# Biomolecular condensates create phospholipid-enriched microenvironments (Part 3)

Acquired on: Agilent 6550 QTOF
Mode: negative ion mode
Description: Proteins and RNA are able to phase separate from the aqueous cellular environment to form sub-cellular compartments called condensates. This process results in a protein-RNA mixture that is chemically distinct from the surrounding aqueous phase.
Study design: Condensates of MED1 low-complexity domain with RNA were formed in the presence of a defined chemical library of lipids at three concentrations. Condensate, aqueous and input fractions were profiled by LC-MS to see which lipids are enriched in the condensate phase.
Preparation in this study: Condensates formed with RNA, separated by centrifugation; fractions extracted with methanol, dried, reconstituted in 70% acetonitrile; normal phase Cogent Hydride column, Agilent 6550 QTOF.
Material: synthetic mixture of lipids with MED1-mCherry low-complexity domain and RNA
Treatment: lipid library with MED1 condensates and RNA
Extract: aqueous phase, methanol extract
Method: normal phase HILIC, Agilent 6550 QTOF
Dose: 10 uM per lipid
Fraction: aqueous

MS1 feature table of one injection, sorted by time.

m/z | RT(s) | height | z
364.890 | 1023 | 6.6e3 | -
324.923 | 1023 | 5.5e3 | -
300.928 | 1023 | 5.5e3 | -
300.967 | 1023 | 5.0e3 | -
129.092 | 1024 | 5.8e3 | -
324.919 | 1024 | 5.4e3 | -
373.007 | 1025 | 6.2e3 | -
297.280 | 1025 | 4.6e3 | -
327.947 | 1027 | 6.5e3 | -
230.991 | 1027 | 5.7e3 | -
234.157 | 1027 | 5.2e3 | -
194.940 | 1027 | 4.5e3 | -
427.001 | 1028 | 3.7e3 | -
110.994 | 1029 | 1.5e4 | -
171.017 | 1030 | 5.2e3 | -
207.139 | 1032 | 8.7e3 | -
251.128 | 1032 | 4.9e3 | -
255.963 | 1032 | 4.7e3 | -
183.064 | 1032 | 4.1e3 | -
225.021 | 1033 | 6.2e3 | -
337.235 | 1034 | 5.6e3 | -
315.068 | 1035 | 1.1e4 | -
140.208 | 1035 | 4.6e3 | -
96.977 | 1036 | 2.7e4 | -
213.186 | 1036 | 5.0e3 | -
258.989 | 1037 | 8.2e3 | -
241.217 | 1038 | 8.6e3 | -
308.186 | 1038 | 5.1e3 | -
337.051 | 1039 | 6.0e3 | -
137.027 | 1039 | 5.9e3 | -
214.969 | 1040 | 5.4e3 | -
376.987 | 1041 | 6.9e3 | -
343.001 | 1041 | 5.3e3 | -
239.129 | 1042 | 1.1e4 | -
182.965 | 1042 | 5.4e3 | -
346.036 | 1043 | 7.5e3 | -
365.266 | 1043 | 6.3e3 | -
342.000 | 1045 | 2.4e4 | -
182.988 | 1045 | 6.2e3 | -
543.967 | 1049 | 2.5e4 | -
142.996 | 1049 | 8.5e3 | -
120.960 | 1049 | 6.3e3 | -
425.999 | 1050 | 9.8e3 | -
462.968 | 1051 | 8.5e3 | -
119.035 | 1052 | 1.9e4 | -
544.971 | 1053 | 6.6e3 | -
625.970 | 1054 | 1.2e4 | -
440.034 | 1057 | 9.5e3 | -
190.999 | 1057 | 9.1e3 | -
603.037 | 1059 | 1.3e4 | -
633.034 | 1060 | 7.4e3 | -
181.009 | 1061 | 2.2e4 | -
292.191 | 1062 | 9.1e3 | -
176.984 | 1063 | 3.8e4 | -
359.031 | 1064 | 8.4e3 | -
171.139 | 1065 | 8.2e3 | -
307.027 | 1066 | 1.0e4 | -
113.993 | 1066 | 9.3e3 | -
551.031 | 1067 | 2.3e4 | -
263.012 | 1067 | 2.1e4 | -
504.997 | 1067 | 1.2e4 | -
418.967 | 1067 | 1.1e4 | -
83.011 | 1067 | 8.5e3 | -
193.087 | 1067 | 7.7e3 | -
340.994 | 1068 | 2.1e4 | -
113.022 | 1069 | 3.4e4 | -
427.014 | 1069 | 9.8e3 | -
337.236 | 1069 | 6.3e3 | -
277.028 | 1071 | 1.0e4 | -
99.008 | 1072 | 1.7e4 | -
422.994 | 1072 | 1.7e4 | -
373.009 | 1072 | 1.2e4 | -
522.951 | 1072 | 1.0e4 | -
685.041 | 1072 | 8.8e3 | -
258.991 | 1073 | 1.2e4 | -
470.032 | 1073 | 9.2e3 | -
440.948 | 1074 | 1.5e4 | -
195.025 | 1074 | 1.3e4 | -
199.170 | 1074 | 6.9e3 | -
455.010 | 1075 | 6.8e3 | -
521.035 | 1076 | 2.9e4 | -
225.024 | 1077 | 8.5e3 | -
336.964 | 1079 | 1.9e4 | -
209.005 | 1079 | 1.4e4 | -
268.979 | 1080 | 9.9e3 | -
358.946 | 1083 | 2.2e4 | -
980.016 | 1083 | 1.4e4 | -
440.894 | 1086 | 5.7e3 | -
256.961 | 1086 | 5.4e3 | -
182.981 | 1089 | 6.3e3 | -
376.985 | 1092 | 5.8e3 | -
336.050 | 1099 | 2.4e4 | -
194.941 | 1099 | 5.6e3 | -
254.909 | 1099 | 5.6e3 | -
431.061 | 1099 | 5.0e3 | -
61.018 | 1100 | 1.7e4 | -
418.912 | 1100 | 1.1e4 | -
185.155 | 1101 | 7.0e3 | -
500.914 | 1102 | 5.0e3 | -
396.930 | 1103 | 1.5e4 | -
